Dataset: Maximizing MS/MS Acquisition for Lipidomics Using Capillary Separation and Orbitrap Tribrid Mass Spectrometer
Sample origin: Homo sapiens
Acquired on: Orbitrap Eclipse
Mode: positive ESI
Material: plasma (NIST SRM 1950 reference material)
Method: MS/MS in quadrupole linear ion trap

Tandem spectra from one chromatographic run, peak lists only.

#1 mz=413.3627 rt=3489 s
(369.1210, 250)
(346.0570, 290)
(342.7890, 304)
(301.1650, 615)
(286.1840, 221)
(212.9091, 217)
(189.0720, 507)
(147.0830, 250)
(129.0360, 302)
(111.1070, 999)
(109.1131, 248)
(101.0360, 261)
(100.1280, 246)
(85.1081, 903)
(71.0741, 452)
(68.8970, 236)
(57.9020, 240)
(56.9820, 903)

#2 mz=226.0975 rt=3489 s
(209.0590, 40)
(121.0331, 40)
(111.0390, 23)
(107.0081, 33)
(100.1021, 24)
(99.1151, 21)
(97.0871, 27)
(84.9920, 62)
(83.0561, 999)
(73.0631, 405)
(68.9710, 29)
(56.9481, 32)

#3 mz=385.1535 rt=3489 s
(354.9750, 268)
(284.8700, 122)
(264.8111, 93)
(247.2021, 272)
(241.0700, 96)
(228.0270, 123)
(226.9531, 172)
(226.1170, 126)
(223.9580, 84)
(218.9521, 94)
(163.0300, 147)
(146.9160, 534)
(129.0551, 999)
(111.0441, 583)
(100.9801, 201)
(72.9580, 107)
(70.9450, 91)
(56.9781, 209)

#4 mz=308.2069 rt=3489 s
(291.1711, 109)
(266.2211, 118)
(249.1920, 159)
(214.1710, 134)
(212.9020, 95)
(210.1291, 69)
(189.1691, 129)
(182.0760, 81)
(156.9770, 57)
(147.9831, 60)
(100.9660, 999)
(99.0761, 191)
(91.0880, 136)
(85.0680, 86)
(72.9481, 156)
(70.9260, 81)
(59.0160, 576)
(56.9070, 125)

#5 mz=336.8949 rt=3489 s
(309.3640, 297)
(308.8710, 294)
(302.3140, 356)
(283.0740, 239)
(219.0971, 225)
(205.2110, 272)
(197.1380, 251)
(195.0660, 364)
(189.0071, 185)
(178.8580, 339)
(159.0861, 244)
(150.9591, 318)
(134.9250, 176)
(120.1310, 266)
(107.0340, 211)
(102.0431, 191)
(87.0160, 999)
(58.8870, 459)

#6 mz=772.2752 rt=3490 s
(704.9111, 508)
(567.7510, 231)
(465.2660, 215)
(417.2220, 229)
(370.0430, 412)
(366.2420, 226)
(355.9810, 259)
(297.1210, 280)
(296.1810, 342)
(241.1070, 999)
(240.1540, 453)
(238.8490, 408)
(229.0550, 253)
(226.0240, 371)
(225.0311, 448)
(222.8920, 313)
(221.2130, 422)
(107.9470, 385)

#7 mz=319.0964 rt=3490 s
(273.2191, 93)
(258.9101, 81)
(244.8720, 81)
(231.2731, 108)
(225.0540, 306)
(218.9651, 100)
(212.9960, 82)
(209.0550, 140)
(197.9610, 84)
(191.0320, 62)
(175.0101, 80)
(149.0031, 67)
(121.0740, 456)
(99.0190, 999)
(95.0800, 70)
(74.9100, 131)
(74.0300, 84)
(56.9480, 145)

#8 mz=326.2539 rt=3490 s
(291.3520, 178)
(290.2350, 107)
(252.0460, 151)
(225.9180, 125)
(185.0561, 190)
(183.1940, 274)
(175.1771, 138)
(167.1830, 124)
(165.0770, 151)
(121.0110, 522)
(99.1190, 141)
(95.0891, 162)
(88.9631, 282)
(88.1141, 308)
(71.0570, 422)
(70.0171, 123)
(59.0181, 999)
(56.9660, 214)

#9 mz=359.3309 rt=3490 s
(342.7691, 22)
(341.1291, 61)
(325.0191, 35)
(288.9260, 23)
(273.9340, 23)
(270.0991, 149)
(268.9810, 62)
(226.1141, 75)
(191.1110, 30)
(177.1110, 39)
(162.9171, 22)
(111.0791, 26)
(100.0270, 385)
(99.0711, 999)
(95.0370, 34)
(91.0550, 44)
(72.9230, 62)

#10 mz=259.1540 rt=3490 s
(240.9791, 334)
(216.9530, 521)
(199.1340, 371)
(174.9530, 270)
(158.8340, 314)
(156.9500, 296)
(147.1291, 374)
(143.0620, 287)
(135.1110, 473)
(129.0831, 999)
(121.0391, 265)
(105.1081, 291)
(100.9590, 435)
(95.0230, 283)
(86.1130, 376)
(85.0940, 294)
(83.0090, 543)
(56.9620, 837)

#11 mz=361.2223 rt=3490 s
(314.8520, 208)
(289.1720, 202)
(275.2991, 166)
(246.0560, 250)
(219.8560, 187)
(205.0480, 223)
(184.9950, 374)
(177.0571, 272)
(164.0060, 375)
(162.9720, 197)
(156.9071, 373)
(129.0381, 999)
(123.1370, 263)
(104.9650, 234)
(98.9990, 355)
(97.0400, 231)
(93.0300, 165)
(82.9690, 176)

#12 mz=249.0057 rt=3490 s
(231.0850, 274)
(213.0240, 78)
(203.0430, 148)
(193.0660, 804)
(161.0150, 999)
(160.0281, 125)
(147.0461, 137)
(136.8770, 136)
(134.9650, 81)
(133.0450, 152)
(121.1080, 140)
(118.0660, 508)
(115.0090, 98)
(109.1210, 122)
(105.0430, 142)
(85.9000, 125)
(58.9850, 177)
(56.9721, 411)

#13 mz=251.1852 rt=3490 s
(235.1590, 783)
(234.1300, 303)
(228.8430, 190)
(224.1270, 117)
(223.8210, 115)
(195.9990, 328)
(193.0030, 119)
(178.0911, 143)
(149.9491, 300)
(148.9200, 195)
(117.0761, 100)
(101.0650, 361)
(96.0100, 154)
(95.0340, 130)
(86.9990, 110)
(59.9630, 272)
(58.9421, 999)
(57.0430, 653)

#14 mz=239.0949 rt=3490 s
(222.0680, 999)
(211.9681, 197)
(198.2280, 145)
(186.0221, 151)
(184.0040, 211)
(157.9621, 276)
(154.8940, 161)
(154.0060, 208)
(134.9351, 196)
(104.9791, 399)
(95.0441, 319)
(92.0080, 470)
(91.0180, 360)
(88.9041, 380)
(74.0501, 304)
(72.9030, 672)
(68.9770, 185)
(57.0240, 221)

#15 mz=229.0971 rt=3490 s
(201.0860, 20)
(150.9890, 59)
(142.1600, 40)
(123.0250, 25)
(115.0440, 74)
(114.0731, 95)
(108.0730, 131)
(104.9560, 28)
(101.0550, 32)
(100.1301, 999)
(88.1041, 52)
(72.9871, 34)
(69.0181, 122)
(57.0650, 32)
(54.9210, 65)

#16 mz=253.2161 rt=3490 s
(234.9961, 179)
(225.1040, 150)
(210.9741, 140)
(197.1371, 999)
(193.2070, 181)
(179.1641, 246)
(150.9911, 153)
(140.9990, 612)
(123.0610, 212)
(111.1130, 168)
(109.0771, 288)
(99.0330, 850)
(97.0150, 242)
(94.9491, 247)
(84.9631, 189)
(81.0930, 253)
(69.0920, 137)
(56.9920, 596)

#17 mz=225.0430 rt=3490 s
(209.0851, 30)
(121.1120, 24)
(85.0051, 33)
(83.0641, 545)
(73.0461, 211)
(56.9581, 31)
(54.9680, 999)

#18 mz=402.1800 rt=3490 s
(315.8210, 311)
(301.0771, 249)
(299.0440, 266)
(298.0361, 639)
(297.0640, 509)
(283.9840, 249)
(245.0081, 266)
(241.0590, 407)
(240.1300, 374)
(233.1271, 295)
(229.7800, 242)
(226.8820, 853)
(225.9750, 328)
(150.0181, 275)
(148.9151, 999)
(91.1120, 245)
(71.0710, 511)
(56.9000, 603)

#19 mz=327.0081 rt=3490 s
(295.2041, 38)
(294.8040, 35)
(251.8150, 40)
(250.8321, 39)
(238.9960, 999)
(238.2080, 65)
(234.0291, 43)
(229.1410, 39)
(227.1210, 39)
(224.9950, 231)
(221.0701, 794)
(190.0750, 36)
(175.1271, 46)
(154.0760, 51)
(98.9950, 300)
(95.0250, 48)
(91.1110, 40)
(73.0461, 87)

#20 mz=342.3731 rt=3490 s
(299.8000, 89)
(296.0990, 65)
(289.1511, 69)
(227.8870, 75)
(214.8100, 57)
(161.9290, 58)
(145.9131, 102)
(100.1050, 424)
(99.0601, 999)
(90.9791, 216)
(85.0950, 69)
(83.0181, 170)
(80.9391, 70)
(75.0600, 65)
(73.9020, 119)
(72.9510, 247)
(70.0980, 83)
(57.0361, 378)

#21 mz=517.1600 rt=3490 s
(473.1301, 103)
(449.2960, 102)
(358.8970, 141)
(355.1450, 132)
(313.1360, 112)
(295.0230, 132)
(284.9460, 164)
(239.1470, 708)
(238.8030, 621)
(226.9960, 260)
(226.1451, 107)
(224.9920, 999)
(220.9940, 495)
(166.9870, 267)
(149.1570, 167)
(91.0700, 133)
(85.9361, 151)
(72.9861, 233)

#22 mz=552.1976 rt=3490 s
(371.1330, 439)
(355.0870, 176)
(301.0220, 409)
(299.0720, 350)
(297.1090, 393)
(296.1040, 229)
(295.0750, 159)
(241.0011, 824)
(239.9220, 335)
(239.0610, 999)
(226.9760, 430)
(226.0330, 216)
(225.0211, 407)
(223.1330, 530)
(222.0661, 285)
(221.0380, 623)
(167.0780, 273)
(148.9970, 240)

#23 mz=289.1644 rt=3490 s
(289.1640, 999)
(272.0571, 119)
(271.3031, 138)
(247.0991, 117)
(228.7890, 139)
(227.2161, 107)
(217.2311, 192)
(166.1480, 87)
(165.2050, 124)
(164.0000, 166)
(143.1451, 146)
(139.0510, 84)
(135.0320, 209)
(124.9351, 92)
(107.0500, 97)
(80.9290, 84)
(72.9591, 103)
(71.0980, 88)

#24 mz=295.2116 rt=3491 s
(227.0000, 119)
(225.0130, 999)
(90.9570, 295)
(72.9921, 80)

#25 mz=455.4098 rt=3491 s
(408.7410, 309)
(399.2580, 336)
(367.4160, 552)
(366.1260, 440)
(359.8950, 377)
(357.0301, 349)
(355.9761, 999)
(354.9860, 761)
(322.7380, 335)
(316.0921, 344)
(315.0750, 350)
(289.1110, 571)
(231.2381, 750)
(212.8760, 544)
(202.8270, 488)
(195.0860, 326)
(163.1800, 491)
(121.0400, 464)

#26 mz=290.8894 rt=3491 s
(274.0100, 115)
(273.1370, 282)
(263.0280, 120)
(248.9631, 147)
(239.9460, 190)
(230.9241, 190)
(221.9621, 146)
(219.1660, 113)
(200.7630, 151)
(197.0300, 212)
(179.0760, 166)
(163.0330, 117)
(123.0760, 252)
(121.0450, 432)
(98.9500, 294)
(95.0710, 277)
(58.9480, 655)
(56.9330, 999)

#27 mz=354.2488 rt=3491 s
(331.0520, 52)
(319.3180, 60)
(310.1130, 65)
(284.1721, 55)
(224.9531, 64)
(182.0560, 59)
(178.9100, 59)
(142.0880, 76)
(136.1160, 74)
(132.9180, 59)
(117.1051, 198)
(102.9691, 120)
(101.0850, 92)
(88.0381, 197)
(87.1000, 999)
(85.1001, 58)
(58.9930, 327)
(57.0410, 166)

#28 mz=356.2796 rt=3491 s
(311.7180, 80)
(286.0780, 759)
(285.7390, 604)
(285.1170, 294)
(284.8120, 240)
(270.2720, 137)
(269.7031, 113)
(269.1910, 79)
(268.8100, 159)
(177.1570, 76)
(161.0811, 257)
(130.0451, 82)
(92.0540, 344)
(90.9901, 877)
(74.0400, 403)
(73.0061, 999)
(70.9370, 73)
(56.9380, 354)

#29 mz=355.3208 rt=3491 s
(339.1701, 28)
(337.1011, 30)
(284.9490, 999)
(268.8850, 205)
(198.9940, 24)
(95.0441, 25)
(90.9631, 633)
(75.0520, 34)
(72.9461, 621)
(67.0600, 29)
(57.0170, 44)

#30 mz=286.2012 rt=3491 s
(269.9960, 244)
(262.9100, 374)
(244.9300, 374)
(225.8111, 100)
(218.9510, 999)
(217.2141, 112)
(216.8630, 331)
(172.9080, 123)
(170.9731, 93)
(163.0020, 875)
(160.9751, 356)
(144.9371, 411)
(144.0440, 98)
(143.0661, 142)
(99.0140, 130)
(96.9910, 135)
(86.0150, 122)
(70.9590, 185)

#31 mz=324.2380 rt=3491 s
(306.2250, 187)
(296.0840, 281)
(281.8831, 305)
(242.0901, 224)
(240.0610, 135)
(232.2470, 185)
(227.9470, 205)
(209.1340, 118)
(185.7910, 166)
(165.9481, 116)
(142.1860, 125)
(115.0000, 724)
(113.0740, 126)
(100.8990, 375)
(98.8930, 107)
(86.9311, 327)
(58.8950, 999)
(56.9360, 137)

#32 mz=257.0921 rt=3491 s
(218.8031, 180)
(215.9981, 180)
(183.1970, 171)
(162.9460, 211)
(142.0171, 515)
(140.9900, 280)
(135.9730, 241)
(108.0840, 440)
(104.9801, 217)
(94.9920, 178)
(89.0010, 209)
(85.0530, 202)
(82.9431, 201)
(81.0870, 195)
(70.9920, 362)
(69.0291, 365)
(56.9470, 999)
(54.9131, 355)

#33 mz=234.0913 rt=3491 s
(217.1120, 742)
(216.0081, 108)
(206.0171, 70)
(199.1310, 157)
(192.1710, 62)
(173.1090, 999)
(154.9960, 584)
(147.1331, 138)
(111.0140, 527)
(109.0551, 53)
(101.0340, 86)
(99.1100, 46)
(88.9810, 94)
(85.0871, 60)
(83.0700, 153)
(80.9241, 51)
(57.0290, 79)
(54.9310, 142)

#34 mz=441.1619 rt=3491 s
(352.6891, 30)
(352.0721, 324)
(99.1311, 999)

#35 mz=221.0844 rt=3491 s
(208.9700, 83)
(205.1350, 70)
(177.1021, 50)
(165.0800, 33)
(148.9590, 999)
(135.1580, 50)
(121.1290, 39)
(107.1070, 22)
(96.9750, 34)
(95.1100, 51)
(93.0290, 106)
(91.9760, 32)
(91.0181, 221)
(88.9970, 42)
(75.0270, 81)
(73.0031, 257)
(69.0150, 22)
(56.9550, 28)

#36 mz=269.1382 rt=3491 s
(235.1410, 27)
(228.0310, 177)
(226.8470, 27)
(213.8580, 28)
(199.2491, 29)
(170.8401, 30)
(158.0541, 142)
(126.0950, 27)
(100.0690, 529)
(99.1021, 999)
(97.0650, 51)
(95.1010, 28)
(87.9650, 41)
(83.0311, 53)
(71.0590, 77)
(68.9640, 45)
(56.9630, 278)
(54.9460, 531)

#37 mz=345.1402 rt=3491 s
(327.9290, 80)
(274.9871, 37)
(254.9090, 63)
(235.1080, 33)
(222.0720, 999)
(214.8921, 81)
(211.1651, 38)
(204.8810, 52)
(204.1850, 117)
(203.8670, 135)
(202.9850, 49)
(157.1141, 36)
(155.0191, 66)
(125.0710, 38)
(99.0800, 40)
(90.9320, 36)
(86.0261, 40)
(56.9790, 50)

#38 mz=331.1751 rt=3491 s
(271.3410, 54)
(271.0010, 117)
(229.0610, 160)
(225.9561, 35)
(224.2341, 35)
(214.8500, 54)
(182.9960, 33)
(177.0880, 48)
(160.9711, 42)
(148.9361, 38)
(116.9871, 49)
(101.0480, 44)
(98.9930, 999)
(91.0561, 79)
(89.0750, 45)
(81.0910, 90)
(57.0060, 40)
(54.9711, 84)

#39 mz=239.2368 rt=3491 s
(221.0240, 999)
(211.0240, 82)
(179.0411, 86)
(166.9330, 66)
(165.0800, 80)
(162.9740, 82)
(137.1331, 57)
(123.0890, 129)
(119.1430, 74)
(104.9900, 354)
(97.0061, 91)
(95.0440, 160)
(91.0480, 607)
(89.0660, 322)
(81.0720, 117)
(73.0240, 421)
(58.9920, 103)
(56.9140, 132)

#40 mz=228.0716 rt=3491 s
(210.0770, 87)
(200.0510, 184)
(182.9620, 60)
(120.9921, 67)
(109.0990, 53)
(108.0541, 68)
(104.9980, 54)
(87.9600, 127)
(85.0791, 90)
(84.1171, 375)
(83.0550, 361)
(81.0450, 75)
(74.0881, 75)
(72.9740, 218)
(71.0360, 143)
(56.9310, 206)
(55.9381, 560)
(54.9361, 999)

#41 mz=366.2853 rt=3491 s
(348.0291, 115)
(330.8990, 186)
(303.0730, 124)
(282.2141, 106)
(262.1340, 94)
(193.0730, 106)
(190.9160, 163)
(174.8520, 128)
(156.9121, 121)
(151.0131, 99)
(142.0500, 99)
(114.9870, 178)
(111.1200, 115)
(101.0300, 999)
(97.0730, 109)
(87.9750, 141)
(58.9770, 226)
(56.9690, 723)

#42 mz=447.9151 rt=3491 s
(362.4000, 208)
(361.9940, 625)
(360.9270, 491)
(359.8510, 224)
(358.7980, 141)
(343.9310, 151)
(321.0480, 202)
(320.7420, 192)
(318.8391, 315)
(210.9630, 504)
(209.0510, 628)
(167.0510, 214)
(151.1031, 167)
(149.8931, 186)
(148.9450, 499)
(98.8730, 999)
(91.1221, 393)
(72.9390, 404)

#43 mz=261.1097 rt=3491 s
(243.1230, 221)
(219.1410, 550)
(216.2060, 499)
(215.8930, 283)
(172.9310, 227)
(163.0780, 203)
(159.9500, 999)
(159.0750, 181)
(148.9281, 289)
(147.0630, 211)
(143.0290, 269)
(135.0840, 211)
(133.0681, 223)
(124.8920, 263)
(111.9491, 179)
(109.1221, 210)
(71.0980, 230)
(56.8930, 314)

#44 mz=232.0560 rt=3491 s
(214.0200, 345)
(206.2040, 161)
(204.0770, 999)
(196.0041, 306)
(176.0240, 261)
(173.9580, 205)
(171.9310, 156)
(165.9261, 162)
(158.8580, 196)
(137.0310, 256)
(108.9370, 216)
(100.9950, 236)
(98.8951, 469)
(95.8700, 160)
(90.9890, 163)
(69.9600, 188)
(56.8970, 223)
(54.9650, 213)

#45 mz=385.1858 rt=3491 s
(300.0641, 270)
(299.0710, 174)
(262.9550, 340)
(245.0310, 287)
(239.9931, 424)
(239.1250, 271)
(226.0050, 999)
(224.9930, 959)
(222.1790, 382)
(221.2220, 270)
(218.9530, 299)
(168.0280, 145)
(166.9970, 231)
(162.9291, 125)
(149.1340, 256)
(91.0900, 247)
(73.9640, 131)
(72.9041, 202)

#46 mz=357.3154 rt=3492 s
(339.2291, 119)
(325.0440, 120)
(304.9910, 148)
(287.1070, 485)
(286.7840, 697)
(285.1121, 314)
(268.8600, 218)
(235.0100, 134)
(176.1531, 128)
(161.9570, 114)
(99.1330, 143)
(93.0800, 210)
(92.0570, 125)
(90.9990, 821)
(75.0450, 326)
(73.0630, 999)
(71.0930, 117)
(57.0840, 208)

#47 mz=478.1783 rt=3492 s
(371.1300, 931)
(357.0570, 264)
(300.9680, 838)
(298.9250, 296)
(297.1020, 709)
(296.1280, 337)
(295.1211, 287)
(241.0540, 735)
(240.0430, 422)
(238.9410, 680)
(227.0181, 999)
(225.9751, 346)
(224.9480, 624)
(223.0590, 508)
(221.9420, 245)
(221.0830, 437)
(166.9570, 353)
(148.9780, 570)

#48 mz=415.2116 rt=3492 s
(344.9710, 999)
(278.7870, 30)
(274.0380, 35)
(256.1571, 58)
(254.9001, 41)
(246.9950, 34)
(169.0230, 50)
(163.0490, 41)
(149.0141, 35)
(135.0391, 48)
(119.1351, 591)
(107.9220, 31)
(95.0060, 36)
(90.9961, 466)
(87.0180, 33)
(85.0121, 42)
(74.0611, 45)
(73.0041, 494)

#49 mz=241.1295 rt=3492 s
(241.1310, 999)
(223.1490, 421)
(197.0281, 98)
(167.0391, 91)
(154.9131, 88)
(121.0630, 126)
(114.0520, 147)
(113.0540, 86)
(111.0590, 186)
(109.0700, 187)
(104.9991, 135)
(97.0480, 153)
(95.1121, 83)
(85.0530, 97)
(82.9991, 318)
(70.9450, 165)
(69.0950, 245)
(56.9050, 306)

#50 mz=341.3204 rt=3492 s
(325.0540, 200)
(323.1490, 61)
(269.1440, 32)
(224.9860, 26)
(209.0530, 24)
(122.9181, 48)
(109.0870, 37)
(99.0321, 999)
(96.8551, 45)
(92.9580, 42)
(91.0161, 734)
(83.1130, 30)
(81.0880, 50)
(78.9571, 27)
(73.0551, 382)
(71.9390, 28)
(70.9980, 41)
(54.9631, 45)

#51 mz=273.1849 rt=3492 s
(271.1090, 999)
(270.7361, 119)
(253.0360, 115)
(229.0080, 934)
(171.0630, 118)
(147.0780, 115)
(142.1320, 190)
(129.9560, 170)
(123.1390, 158)
(121.0241, 136)
(109.0750, 115)
(103.1210, 117)
(99.0301, 256)
(71.0770, 184)
(69.0240, 159)
(58.0530, 136)
(56.9530, 284)
(55.0730, 205)

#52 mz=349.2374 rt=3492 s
(332.2330, 49)
(313.1521, 37)
(290.9240, 39)
(276.3170, 49)
(271.1390, 104)
(270.7650, 89)
(251.2171, 51)
(229.0440, 999)
(189.0930, 51)
(157.0261, 44)
(148.9731, 183)
(147.0540, 624)
(137.0581, 95)
(123.1011, 47)
(119.0510, 42)
(81.0760, 60)
(71.0321, 43)
(56.9690, 155)

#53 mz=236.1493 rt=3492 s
(236.1490, 999)
(219.0791, 405)
(217.9170, 41)
(180.1160, 269)
(179.1240, 140)
(158.9880, 49)
(140.9230, 248)
(134.0611, 50)
(133.0540, 54)
(107.1170, 46)
(104.9891, 58)
(103.9481, 109)
(94.9580, 210)
(76.8900, 46)
(59.0670, 49)
(58.0140, 125)
(57.0020, 383)
(55.9480, 98)

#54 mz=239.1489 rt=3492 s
(222.0980, 999)
(211.9160, 300)
(163.8380, 126)
(158.2010, 445)
(156.0421, 144)
(126.1171, 166)
(124.0970, 131)
(105.9851, 130)
(103.0880, 132)
(95.0000, 187)
(92.0790, 310)
(91.0660, 737)
(89.0041, 510)
(83.0000, 253)
(81.0821, 184)
(73.0220, 574)
(68.9910, 131)
(54.9470, 183)

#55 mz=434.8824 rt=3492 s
(411.3820, 187)
(387.2890, 170)
(348.0480, 504)
(334.2420, 171)
(331.1541, 269)
(319.2570, 188)
(312.8930, 384)
(306.0250, 428)
(238.9540, 236)
(212.9360, 177)
(210.9240, 558)
(210.0270, 181)
(184.0031, 276)
(181.0510, 194)
(123.1440, 339)
(101.9120, 299)
(98.9460, 999)
(86.9230, 213)

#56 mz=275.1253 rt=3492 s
(257.1970, 801)
(230.7370, 372)
(203.0680, 454)
(196.9020, 379)
(173.0741, 359)
(160.9330, 420)
(145.1061, 413)
(123.1180, 999)
(121.1150, 727)
(110.9310, 326)
(107.1290, 699)
(105.1460, 350)
(95.0750, 764)
(89.0290, 555)
(80.9540, 366)
(70.9580, 489)
(68.9580, 586)
(57.0081, 748)

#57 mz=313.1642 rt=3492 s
(226.2331, 24)
(225.9240, 28)
(225.1160, 424)
(149.9860, 285)
(149.0430, 463)
(98.9930, 50)
(92.0591, 641)
(90.9970, 999)
(56.9821, 50)
(54.9011, 376)

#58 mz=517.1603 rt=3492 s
(471.6760, 258)
(403.6581, 316)
(396.0221, 213)
(356.0181, 238)
(313.3150, 250)
(296.1070, 261)
(240.0880, 472)
(239.2150, 371)
(238.8980, 632)
(238.1720, 207)
(233.1511, 255)
(226.8740, 269)
(225.9500, 724)
(225.1190, 999)
(222.1800, 760)
(221.0851, 398)
(163.0350, 290)
(100.0090, 218)

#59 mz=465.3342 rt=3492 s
(447.2981, 113)
(432.0840, 344)
(385.4120, 92)
(361.9520, 999)
(361.2770, 160)
(360.9001, 116)
(360.0490, 152)
(345.9821, 134)
(338.0531, 82)
(223.0231, 109)
(172.0540, 95)
(171.0761, 111)
(169.0650, 75)
(167.1050, 146)
(148.9891, 134)
(97.1300, 74)
(92.0930, 113)
(91.0490, 252)

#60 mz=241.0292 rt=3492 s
(223.1640, 771)
(212.9371, 341)
(181.0470, 291)
(157.0010, 256)
(135.0890, 313)
(125.0251, 319)
(123.1610, 246)
(121.1070, 279)
(109.0620, 253)
(105.1420, 365)
(100.1050, 308)
(95.0711, 340)
(85.0560, 309)
(83.1031, 499)
(71.0060, 249)
(69.0421, 650)
(57.0140, 999)
(54.9540, 371)

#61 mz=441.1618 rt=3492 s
(424.3180, 135)
(406.0991, 69)
(377.8750, 58)
(363.9641, 68)
(361.2271, 121)
(359.8730, 88)
(353.1351, 532)
(327.1481, 58)
(301.1100, 184)
(285.2391, 200)
(260.9601, 76)
(221.0740, 66)
(215.0901, 114)
(189.1420, 61)
(164.0861, 68)
(126.1100, 70)
(100.0331, 189)
(99.0510, 999)

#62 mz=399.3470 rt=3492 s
(383.0070, 125)
(240.9391, 230)
(215.1121, 296)
(200.1250, 369)
(199.1240, 450)
(147.1001, 130)
(142.9050, 230)
(130.0440, 317)
(129.1030, 596)
(111.9360, 198)
(111.0960, 279)
(100.9970, 687)
(87.9830, 219)
(86.0570, 326)
(85.0210, 175)
(72.0930, 191)
(71.0170, 621)
(56.9500, 999)

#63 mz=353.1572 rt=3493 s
(292.8410, 267)
(264.8730, 165)
(248.0970, 186)
(230.1560, 158)
(217.9790, 147)
(211.2200, 180)
(198.9310, 162)
(171.1370, 177)
(149.1060, 201)
(111.1370, 525)
(101.0210, 253)
(99.0950, 999)
(97.0220, 274)
(85.0610, 241)
(83.0541, 446)
(70.9590, 302)
(57.0041, 617)
(55.0481, 157)

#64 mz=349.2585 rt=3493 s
(330.8671, 105)
(299.2100, 60)
(270.9581, 59)
(228.9400, 999)
(226.8220, 76)
(209.1140, 81)
(192.7960, 63)
(148.9380, 321)
(147.0730, 834)
(118.9530, 73)
(114.9601, 90)
(113.9680, 72)
(112.8771, 127)
(101.0441, 60)
(95.0740, 67)
(83.1080, 76)
(80.9520, 76)
(56.8980, 216)

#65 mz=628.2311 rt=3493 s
(542.9620, 305)
(373.3351, 354)
(371.0601, 306)
(354.8230, 310)
(299.1281, 340)
(297.1390, 999)
(295.9840, 336)
(241.0160, 984)
(239.9430, 516)
(239.0901, 632)
(238.1741, 363)
(227.0991, 772)
(226.0350, 403)
(225.0340, 430)
(223.9401, 261)
(223.1320, 806)
(221.0850, 697)
(148.9900, 280)

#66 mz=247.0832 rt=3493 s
(229.0081, 447)
(223.8781, 999)
(219.0690, 503)
(187.0240, 837)
(177.2210, 531)
(172.9601, 446)
(163.0021, 899)
(149.0600, 528)
(137.0450, 537)
(121.0150, 481)
(119.1251, 625)
(114.9861, 617)
(109.1040, 565)
(106.9670, 419)
(95.0070, 574)
(85.1160, 542)
(59.0170, 425)
(56.9891, 570)

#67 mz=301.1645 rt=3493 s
(283.0051, 243)
(260.0220, 395)
(255.0340, 709)
(242.0040, 999)
(229.1440, 166)
(216.0831, 232)
(214.8820, 203)
(211.0571, 312)
(199.8141, 187)
(159.9771, 179)
(134.8931, 165)
(133.0760, 315)
(126.1130, 265)
(125.0740, 255)
(110.9670, 162)
(84.9370, 188)
(56.9350, 203)
(54.9600, 198)

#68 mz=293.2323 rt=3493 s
(275.2140, 65)
(257.1731, 37)
(237.1660, 86)
(229.1511, 44)
(175.1061, 34)
(163.0831, 49)
(148.9720, 170)
(134.9740, 39)
(133.0540, 36)
(123.0610, 95)
(121.1580, 34)
(102.0880, 40)
(101.0021, 999)
(97.0930, 37)
(95.1051, 59)
(71.0071, 51)
(58.9850, 76)
(56.9681, 64)

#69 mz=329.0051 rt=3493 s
(287.9671, 84)
(270.0250, 58)
(249.0830, 35)
(241.0751, 344)
(240.0110, 53)
(226.8780, 45)
(223.1081, 143)
(211.0700, 31)
(205.0850, 62)
(187.9130, 37)
(174.9040, 33)
(169.0050, 29)
(151.0690, 34)
(148.9971, 549)
(140.1590, 52)
(99.0640, 403)
(91.0760, 999)
(86.9421, 30)

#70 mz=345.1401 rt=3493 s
(329.3890, 461)
(328.9710, 608)
(287.3241, 362)
(269.0890, 419)
(228.8050, 739)
(175.0430, 412)
(165.1940, 524)
(163.0970, 461)
(145.1931, 517)
(135.0020, 999)
(129.1460, 386)
(119.0090, 743)
(107.9280, 698)
(99.1001, 871)
(90.9890, 685)
(88.0690, 387)
(71.0010, 498)
(56.9070, 539)

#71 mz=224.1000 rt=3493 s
(210.1740, 86)
(196.0721, 193)
(181.0140, 92)
(157.0441, 80)
(156.0560, 127)
(149.9690, 999)
(148.9660, 574)
(121.1621, 85)
(100.1090, 222)
(93.0390, 247)
(91.9500, 169)
(91.0640, 210)
(74.9590, 111)
(74.0300, 183)
(72.9780, 218)
(58.9190, 93)
(56.8940, 78)
(54.9011, 110)

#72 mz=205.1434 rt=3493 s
(187.0470, 154)
(162.9080, 88)
(148.9561, 999)
(145.0360, 101)
(135.9530, 71)
(124.0310, 125)
(123.0240, 257)
(121.0250, 189)
(116.9450, 104)
(107.1050, 62)
(105.0910, 79)
(100.9370, 89)
(93.1110, 64)
(90.9451, 68)
(87.0650, 228)
(81.0590, 64)
(67.0760, 75)
(56.9770, 124)

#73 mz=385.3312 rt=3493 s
(313.0981, 30)
(299.0551, 211)
(295.0450, 185)
(281.0390, 27)
(243.9230, 22)
(238.9881, 496)
(227.0161, 172)
(225.0220, 999)
(221.1380, 384)
(167.0621, 183)
(149.0181, 173)
(98.9691, 73)
(91.0061, 139)
(72.9691, 155)

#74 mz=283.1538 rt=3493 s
(269.2120, 22)
(142.0851, 999)
(97.1011, 33)
(88.0540, 362)
(70.9800, 21)
(69.0320, 34)
(57.0310, 74)
(54.9520, 113)
